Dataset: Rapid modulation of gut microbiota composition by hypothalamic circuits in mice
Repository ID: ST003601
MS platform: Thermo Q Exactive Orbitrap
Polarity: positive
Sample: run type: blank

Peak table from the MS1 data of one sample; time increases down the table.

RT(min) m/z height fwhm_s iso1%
12.69 161.1072 2.3e4 26 -
12.74 129.1022 2.3e5 32 -
12.74 223.8839 6.4e4 147 -
12.74 253.8967 2.8e4 51 -
12.74 105.0734 2.6e4 19 -
12.74 212.0950 1.9e4 61 -
12.74 168.1131 1.6e4 29 -
12.74 139.1228 1.6e4 19 -
12.79 96.0637 3.9e5 16 -
12.79 82.0526 7.6e4 29 -
12.79 335.8803 5.4e4 160 -
12.79 65.0262 2.0e4 70 -
12.85 233.9707 4.2e4 29 -
12.85 210.1124 3.0e4 57 -
12.85 211.9463 2.8e4 141 -
12.85 142.1106 2.2e4 38 -
12.85 206.9519 2.2e4 42 -
12.85 64.0023 1.8e4 80 -
12.85 195.0054 1.8e4 29 -
12.85 111.0441 1.7e4 32 -
12.90 209.9459 1.8e5 446 -
12.90 167.9225 8.7e4 183 -
12.90 110.0600 6.5e4 160 -
12.90 191.9280 5.3e4 186 -
12.90 321.8840 5.1e4 118 -
12.90 113.1073 4.6e4 38 -
12.90 480.3678 2.5e4 26 -
12.90 146.0600 2.1e4 51 -
12.90 159.1128 1.9e4 48 -
12.90 183.8964 1.7e4 13 -
12.90 137.1073 1.7e4 41 -
12.90 250.9221 1.7e4 32 -
12.90 115.0502 1.6e4 26 -
12.95 76.0393 3.9e5 19 -
12.95 208.1192 4.7e4 205 -
12.95 227.1389 3.4e4 42 -
12.95 173.0434 3.0e4 45 -
12.95 217.1546 2.8e4 29 -
12.95 311.8553 2.7e4 45 -
12.95 224.1279 2.5e4 61 -
12.95 231.1701 2.4e4 29 -
12.95 83.0479 2.3e4 38 -
12.95 226.8778 2.1e4 74 -
12.95 144.1383 1.9e4 35 -
13.01 83.0803 1.5e5 19 -
13.01 126.1277 1.7e4 48 -
13.06 89.0708 4.5e4 61 -
13.11 114.0705 2.7e4 29 -
13.11 64.0179 2.7e4 70 -
13.22 116.0818 2.3e4 176 -
13.22 64.0181 2.3e4 74 -
13.22 187.0866 2.0e4 48 -
13.27 181.0144 5.5e4 308 -
13.27 318.8900 2.7e4 13 -
13.27 112.0757 2.4e4 38 -
13.27 634.5396 2.0e4 32 -
13.27 139.1230 1.8e4 77 -
13.32 76.0394 3.9e5 38 -
13.32 72.0809 3.1e5 58 -
13.32 250.9724 6.0e4 125 -
13.32 266.8766 4.8e4 109 -
13.32 105.0387 3.4e4 61 -
13.32 150.0913 3.1e4 67 -
13.32 337.8770 2.4e4 77 -
13.32 300.2893 2.3e4 96 -
13.32 314.2687 2.2e4 26 -
13.32 182.1387 2.1e4 16 -
13.32 225.1233 2.0e4 96 -
13.32 183.8965 2.0e4 19 -
13.32 85.0842 1.9e4 32 -
13.32 400.3206 1.9e4 32 -
13.32 195.0054 1.7e4 29 -
13.32 168.1132 1.7e4 22 -
13.32 167.0927 1.5e4 26 -
13.38 277.9217 1.7e5 176 -
13.38 250.9028 1.6e5 144 -
13.38 183.9888 6.0e4 433 -
13.38 252.8999 5.8e4 73 -
13.38 181.8993 5.7e4 157 -
13.38 110.0599 5.1e4 29 -
13.38 96.9218 4.7e4 131 -
13.38 301.8847 2.6e4 93 -
13.38 351.8539 2.6e4 106 -
13.38 180.0218 2.4e4 118 -
13.38 125.9388 2.1e4 22 -
13.38 152.1182 1.8e4 64 -
13.38 208.1331 1.8e4 58 -
13.38 283.1751 1.4e4 29 -
13.43 96.0574 6.1e4 54 -
13.43 81.0647 5.2e4 19 -
13.43 338.8742 3.6e4 93 -
13.43 420.8573 2.8e4 80 -
13.43 154.0862 2.6e4 39 -
13.43 480.3682 2.4e4 19 -
13.43 225.2072 2.4e4 141 -
13.43 310.8582 2.3e4 99 -
13.43 251.1850 2.2e4 122 -
13.43 212.1029 2.0e4 32 -
13.49 258.1098 8.5e4 16 -
13.49 177.1021 1.7e4 29 -
